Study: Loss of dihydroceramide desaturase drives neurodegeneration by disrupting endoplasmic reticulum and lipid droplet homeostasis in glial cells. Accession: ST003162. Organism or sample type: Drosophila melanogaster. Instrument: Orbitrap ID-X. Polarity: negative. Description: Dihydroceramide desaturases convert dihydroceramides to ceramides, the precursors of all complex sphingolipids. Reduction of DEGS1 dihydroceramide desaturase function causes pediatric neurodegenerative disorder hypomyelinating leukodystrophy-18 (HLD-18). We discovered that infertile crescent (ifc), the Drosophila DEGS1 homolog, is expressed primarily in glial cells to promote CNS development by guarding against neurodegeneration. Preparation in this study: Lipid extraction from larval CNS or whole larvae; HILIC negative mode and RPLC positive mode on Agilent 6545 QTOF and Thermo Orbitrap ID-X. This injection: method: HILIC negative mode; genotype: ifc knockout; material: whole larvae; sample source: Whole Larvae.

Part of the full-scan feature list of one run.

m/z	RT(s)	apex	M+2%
88.040	245	7.7e4	-
191.020	245	6.5e4	-
131.046	245	3.9e4	-
119.035	245	3.5e4	-
130.090	245	2.8e4	-
171.078	245	2.3e4	-
169.018	245	1.7e4	-
136.863	245	1.4e4	-
259.130	246	1.6e5	-
173.009	246	1.0e5	-
83.025	246	7.4e4	-
217.108	246	2.8e4	-
232.094	246	2.5e4	-
323.098	246	2.3e4	-
172.063	246	2.2e4	-
118.051	246	2.2e4	-
273.109	246	2.1e4	-
185.082	246	2.0e4	-
329.029	246	1.6e4	-
148.044	246	1.5e4	-
88.004	246	8.1e4	-
175.072	246	3.3e4	-
138.020	246	3.0e4	-
173.489	246	2.1e4	-
323.079	246	1.6e4	-
125.001	246	1.5e4	-
159.031	247	3.0e4	-
227.104	247	2.8e4	-
215.093	247	2.6e4	-
154.026	247	2.0e4	-
94.030	247	1.8e4	-
190.051	247	1.6e4	-
412.146	247	1.6e4	-
145.014	247	3.0e4	-
201.088	247	2.5e4	-
216.099	247	2.1e4	-
225.099	247	1.9e4	-
114.020	247	1.9e4	-
114.056	248	5.5e4	-
150.023	248	3.7e4	-
251.115	248	2.1e4	-
256.237	248	1.9e4	-
131.084	248	1.9e4	-
261.088	248	1.6e4	-
88.040	248	1.2e5	-
91.030	248	7.7e4	-
123.902	248	3.9e4	-
281.249	248	2.7e4	-
123.045	248	2.7e4	-
142.051	248	2.2e4	-
86.037	248	2.1e4	-
166.044	248	2.0e4	-
236.079	248	1.8e4	-
190.072	248	1.5e4	-
151.040	248	1.3e4	-
76.970	249	7.6e4	-
227.202	249	5.5e4	-
119.035	249	5.2e4	-
103.040	249	3.9e4	-
129.092	249	2.1e4	-
216.099	249	2.1e4	-
148.040	249	1.8e4	-
136.052	249	1.7e4	-
433.194	249	1.4e4	-
101.024	249	1.1e5	-
92.025	250	5.0e4	-
95.980	250	3.9e4	-
174.085	250	3.0e4	-
89.024	251	1.9e5	-
86.037	251	4.4e4	-
91.022	251	1.2e5	-
99.020	251	6.7e4	-
211.001	251	1.3e5	-
91.030	251	9.0e4	-
166.054	251	8.5e4	-
119.025	251	5.1e4	-
103.040	251	4.2e4	-
98.025	251	3.6e4	-
242.115	251	3.5e4	-
159.031	251	2.7e4	-
131.035	251	2.2e4	-
136.052	251	1.5e4	-
96.976	251	1.4e4	-
149.045	252	1.9e5	2
135.945	252	6.9e4	-
253.120	252	5.7e4	-
86.037	252	4.4e4	-
200.057	252	4.2e4	-
100.040	252	2.7e4	-
207.051	252	2.1e4	-
111.082	252	2.0e4	-
120.057	252	1.4e4	-
157.052	253	2.7e4	-
221.067	253	2.1e4	-
161.046	253	6.1e4	-
245.115	253	5.0e4	-
116.025	253	4.9e4	-
367.105	253	3.2e4	-
167.016	253	1.9e4	-
155.002	253	1.8e4	-
